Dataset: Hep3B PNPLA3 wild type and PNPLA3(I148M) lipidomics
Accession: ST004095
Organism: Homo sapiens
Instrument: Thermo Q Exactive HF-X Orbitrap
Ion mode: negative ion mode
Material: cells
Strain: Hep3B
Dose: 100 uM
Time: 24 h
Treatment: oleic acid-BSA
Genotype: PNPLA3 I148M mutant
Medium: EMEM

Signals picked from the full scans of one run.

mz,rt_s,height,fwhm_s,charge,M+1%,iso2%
1098.5388,858,4.8e4,5,-,-,-
888.5741,859,2.0e5,8,1,56,-
965.6417,859,1.2e5,6,1,53,-
841.6152,859,1.2e5,14,-,-,-
962.5659,860,2.2e5,30,-,-,-
994.5985,860,1.8e5,29,-,-,-
875.5808,860,1.2e5,8,-,-,-
833.0622,860,8.2e4,7,-,-,-
903.6034,860,6.3e4,9,-,-,-
906.6223,860,6.2e4,9,-,-,-
528.4695,860,5.2e4,14,-,-,-
800.6240,860,2.0e5,7,1,67,-
832.5331,860,1.4e5,7,-,-,-
509.4938,860,1.0e5,48,-,-,-
989.5847,860,9.9e4,5,-,-,-
783.5735,860,8.5e4,8,-,-,-
481.3316,861,1.9e5,6,-,-,-
974.5337,861,8.6e4,7,-,-,-
946.5879,861,8.3e4,14,-,-,-
726.6457,862,3.5e5,23,-,-,-
906.5466,862,3.3e5,8,1,56,-
776.8418,862,1.9e5,6,-,-,-
1138.7478,862,1.8e5,11,-,-,-
995.6009,862,1.4e5,8,-,-,-
688.5882,862,1.1e5,5,-,-,-
848.5979,862,1.0e5,15,-,-,-
411.3840,862,7.7e4,10,-,-,-
1715.2207,862,7.6e4,5,-,-,-
890.5698,862,5.7e4,10,-,-,-
923.6465,863,3.4e5,11,1,59,-
1646.2337,863,2.4e5,10,1,104,70
988.5804,863,1.7e5,13,-,-,-
1673.2492,863,1.5e5,7,-,-,-
206.9722,863,1.4e5,74,-,-,-
968.5180,863,1.3e5,6,-,-,-
889.6250,863,1.3e5,5,-,-,-
1581.2326,863,8.8e4,3,-,-,-
874.5780,864,3.5e5,10,-,-,-
799.6076,864,2.9e5,13,-,-,-
1620.2136,864,2.4e5,20,1,92,-
764.3766,864,1.9e5,6,-,-,-
770.9663,864,1.9e5,8,-,-,-
884.5583,864,1.8e5,8,-,-,-
910.6415,864,1.4e5,10,-,-,-
825.6502,864,1.1e5,8,-,-,-
866.0017,864,1.1e5,6,-,-,-
942.5821,864,7.9e4,5,-,-,-
795.6388,865,2.5e5,16,1,52,-
214.4110,865,2.5e5,10,-,-,-
836.6188,865,1.9e5,27,-,-,-
888.6233,865,1.4e5,8,-,-,-
854.5322,865,1.3e5,8,-,-,-
527.4669,865,9.6e4,46,-,-,-
972.6033,865,8.5e4,9,-,-,-
1538.1140,866,1.7e5,4,-,-,-
849.5974,866,1.6e5,24,-,-,-
1626.1653,866,1.1e5,15,-,-,-
1555.2134,866,1.9e5,7,1,84,-
862.6363,866,1.6e5,15,-,-,-
1139.7515,866,1.4e5,8,-,-,-
203.0596,866,1.2e5,6,-,-,-
1622.2208,866,1.1e5,24,-,-,-
281.2488,866,9.8e4,5,-,-,-
750.5066,867,3.0e5,6,-,-,-
738.6750,867,2.9e5,6,-,-,-
1600.1502,867,1.9e5,11,1,102,-
744.2041,867,1.7e5,7,2,100,-
829.5249,867,1.4e5,9,-,-,-
1506.1466,867,1.2e5,5,1,123,-
855.6107,867,1.1e5,11,-,-,-
751.5257,868,2.0e5,5,-,-,-
739.6624,868,1.7e5,6,-,-,-
942.4996,868,1.5e5,11,1,78,-
807.5554,868,1.4e5,9,-,-,-
839.6558,868,1.3e5,19,-,-,-
1627.1692,868,1.2e5,15,-,-,-
833.0503,868,1.1e5,14,-,-,-
302.8289,868,1.1e5,8,-,-,-
214.4073,869,3.3e5,14,-,-,-
1512.0982,869,2.8e5,6,1,95,46
796.5692,869,1.9e5,8,-,-,-
714.5433,869,1.2e5,9,-,-,-
790.5567,869,1.1e5,24,-,-,-
208.1519,869,8.6e4,21,-,-,-
828.5163,870,2.8e5,8,-,-,-
852.6577,870,1.9e5,6,-,-,-
917.6137,870,1.7e5,4,-,-,-
864.5733,870,1.6e5,20,-,-,-
612.5582,870,1.4e5,9,-,-,-
694.5998,871,2.0e5,6,-,-,-
832.6816,871,1.5e5,12,-,-,-
1449.8441,871,1.5e5,6,1,101,-
1336.8573,871,1.5e5,4,-,-,-
742.5395,871,1.4e5,28,-,-,-
1602.1623,871,9.4e4,9,-,-,-
208.1571,871,8.7e4,12,-,-,-
776.5577,872,2.3e5,12,1,50,-
832.7006,872,2.2e5,14,-,-,-
710.6508,872,1.3e5,9,-,-,-
948.5179,872,1.0e5,9,-,-,-
